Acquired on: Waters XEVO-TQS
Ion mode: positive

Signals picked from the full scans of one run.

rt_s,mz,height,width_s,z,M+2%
25,226.117,3.7e6,19,-,-
28,121.890,4.2e6,22,-,-
28,226.950,3.7e6,19,-,-
28,345.766,3.5e6,28,-,-
32,322.080,4.5e6,19,-,-
32,227.014,4.3e6,28,-,-
35,215.042,4.1e6,25,-,-
35,360.810,4.1e6,28,-,-
41,278.997,5.1e6,32,-,-
41,304.924,4.4e6,32,-,-
41,161.713,3.7e6,73,-,-
44,140.969,5.5e6,123,-,-
44,141.097,5.0e6,104,-,-
44,199.741,4.4e6,66,-,-
47,162.161,5.1e6,89,-,-
47,200.253,4.1e6,38,-,-
47,154.990,4.1e6,32,-,-
63,337.124,4.0e6,22,-,-
66,222.724,5.8e6,70,-,-
66,187.129,4.5e6,16,-,-
66,226.886,4.1e6,35,-,-
70,185.657,5.9e6,73,-,-
70,186.041,5.9e6,70,-,-
70,225.093,5.8e6,60,-,-
70,217.091,5.5e6,76,-,-
70,184.504,5.5e6,60,-,-
70,224.837,5.0e6,66,-,-
70,223.237,4.9e6,73,-,-
70,186.937,4.8e6,25,-,-
70,179.318,4.8e6,22,-,-
70,227.974,4.6e6,63,-,-
70,215.106,4.5e6,35,-,-
70,279.061,4.5e6,60,-,-
70,214.722,4.3e6,13,-,-
70,225.221,4.3e6,63,-,-
70,224.645,4.3e6,51,-,-
70,203.006,4.1e6,19,-,-
73,179.190,6.0e6,89,-,-
73,162.865,5.9e6,66,-,-
73,208.576,5.8e6,54,-,-
73,251.981,5.8e6,63,-,-
73,252.045,5.7e6,63,-,-
73,183.352,5.6e6,73,-,-
73,208.000,5.5e6,63,-,-
73,185.785,5.5e6,66,-,-
73,251.725,5.5e6,57,-,-
73,162.609,5.4e6,41,-,-
73,222.660,5.3e6,76,-,-
73,224.773,4.9e6,22,-,-
73,185.593,4.8e6,19,-,-
73,161.841,4.8e6,41,-,-
73,144.555,4.8e6,51,-,-
73,207.744,4.6e6,47,-,-
73,166.450,4.6e6,41,-,-
73,141.545,4.3e6,19,-,-
73,122.018,4.0e6,32,-,-
73,215.234,4.0e6,19,-,-
73,218.947,4.0e6,13,-,-
73,162.225,3.9e6,19,-,-
73,186.745,3.7e6,38,-,-
73,224.581,3.7e6,38,-,-
76,224.965,5.9e6,63,-,-
76,200.509,5.4e6,60,-,-
76,187.065,5.3e6,51,-,-
76,161.905,5.3e6,66,-,-
76,216.835,5.3e6,73,-,-
76,251.661,5.3e6,54,-,-
76,208.192,5.2e6,38,-,-
76,214.786,5.0e6,70,-,-
76,367.980,5.0e6,60,-,-
76,217.219,5.0e6,95,-,-
76,207.680,5.0e6,66,-,-
76,368.044,4.8e6,66,-,-
76,226.950,4.8e6,44,-,-
76,368.172,4.4e6,38,-,-
76,162.033,4.3e6,95,-,-
76,145.259,4.1e6,47,-,-
76,219.203,4.0e6,22,-,-
76,186.681,3.9e6,16,-,-
76,227.142,3.6e6,28,-,-
76,186.297,3.6e6,22,-,-
76,210.497,3.4e6,16,-,-
79,333.859,6.0e6,57,-,-
79,202.110,5.9e6,66,-,-
79,360.938,5.8e6,73,-,-
79,367.916,5.5e6,63,-,-
79,160.176,5.3e6,51,-,-
79,333.923,5.3e6,63,-,-
79,167.282,5.2e6,70,-,-
79,205.375,5.0e6,32,-,-
79,368.428,4.7e6,32,-,-
79,166.514,4.6e6,47,-,-
79,368.556,4.6e6,19,-,-
79,228.038,4.5e6,44,-,-
79,278.933,4.3e6,22,-,-
79,164.593,4.3e6,35,-,-
79,278.677,3.9e6,28,-,-
79,368.684,3.8e6,22,-,-
82,224.901,5.1e6,57,-,-
82,207.808,5.1e6,51,-,-
82,225.157,4.8e6,63,-,-
82,201.662,4.7e6,25,-,-
82,218.883,4.6e6,35,-,-
82,124.067,4.6e6,57,-,-
82,333.987,4.6e6,60,-,-
82,124.195,4.5e6,19,-,-
82,159.664,4.2e6,70,-,-
82,168.371,4.0e6,54,-,-
82,201.598,3.4e6,32,-,-
82,202.238,3.3e6,44,-,-
85,207.296,6.0e6,76,-,-
85,304.796,5.5e6,63,-,-
85,166.386,5.4e6,70,-,-
85,159.984,5.1e6,35,-,-
85,163.057,4.8e6,73,-,-
85,158.960,4.5e6,41,-,-
85,368.364,4.4e6,60,-,-
89,199.933,5.3e6,82,-,-
89,334.371,5.1e6,60,-,-
89,278.997,4.2e6,85,-,-
89,163.249,3.8e6,19,-,-
92,215.170,5.3e6,70,-,-
92,216.707,5.2e6,73,-,-
92,368.300,4.4e6,28,-,-
92,124.259,4.1e6,38,-,-
92,199.677,3.9e6,44,-,-
95,138.921,5.8e6,51,-,-
95,216.899,5.7e6,66,-,-
95,139.049,4.9e6,47,-,-
95,215.042,4.9e6,73,-,-
95,123.811,4.9e6,76,-,-
95,227.014,4.7e6,38,-,-
95,226.822,4.2e6,38,-,-
95,202.942,4.1e6,22,-,-
95,219.075,3.9e6,19,-,-
98,251.789,5.8e6,57,-,-
98,334.307,5.6e6,60,-,-
98,159.920,4.9e6,47,-,-
98,334.051,4.9e6,60,-,-
98,160.048,4.7e6,54,-,-
98,162.097,4.1e6,47,-,-
98,222.596,4.0e6,57,-,-
101,214.914,5.0e6,47,-,-
101,179.254,4.9e6,82,-,-
101,159.600,4.1e6,54,-,-
101,278.933,4.1e6,44,-,-
104,305.564,5.2e6,60,-,-
104,247.180,4.7e6,38,-,-
104,219.011,4.6e6,47,-,-
104,246.732,3.5e6,32,-,-
108,207.872,5.1e6,47,-,-
108,140.777,5.0e6,32,-,-
108,214.978,5.0e6,76,-,-
108,227.846,4.8e6,32,-,-
108,214.850,4.7e6,66,-,-
108,246.924,4.6e6,38,-,-
108,139.113,4.4e6,44,-,-
108,278.869,4.2e6,85,-,-
108,139.177,3.5e6,66,-,-
111,217.155,5.4e6,66,-,-
111,361.322,5.3e6,70,-,-
111,361.258,5.1e6,66,-,-
111,361.450,4.7e6,63,-,-
111,279.125,4.0e6,38,-,-
111,538.958,4.0e6,47,-,-
111,200.253,3.9e6,25,-,-
111,141.033,3.9e6,44,-,-
111,140.841,3.8e6,38,-,-
111,218.883,3.5e6,19,-,-
114,361.578,5.9e6,38,-,-
114,361.386,5.4e6,51,-,-
114,247.244,4.5e6,28,-,-
114,178.614,3.9e6,38,-,-
114,162.225,3.8e6,51,-,-
117,182.391,5.6e6,79,-,-
117,361.514,5.0e6,60,-,-
117,178.678,4.7e6,51,-,-
117,246.988,4.6e6,25,-,-
117,359.722,4.5e6,44,-,-
117,246.668,4.0e6,28,-,-
117,214.722,3.9e6,16,-,-
120,334.115,6.0e6,57,-,-
120,361.002,5.5e6,66,-,-
120,179.318,5.3e6,41,-,-
120,360.810,5.3e6,70,-,-
120,247.052,4.5e6,35,-,-
120,164.593,3.6e6,22,-,-
123,334.435,5.2e6,60,-,-
123,334.179,5.1e6,60,-,-
123,535.757,4.7e6,54,-,-
123,334.243,4.6e6,60,-,-
123,538.702,3.6e6,54,-,-
123,123.747,3.4e6,38,-,-
127,361.130,5.2e6,70,-,-
127,361.066,4.9e6,76,-,-
127,535.821,4.3e6,60,-,-
130,595.735,3.3e6,25,-,-
133,137.000,4.7e6,13,-,-
133,136.808,4.4e6,16,-,-
133,538.830,4.1e6,32,-,-
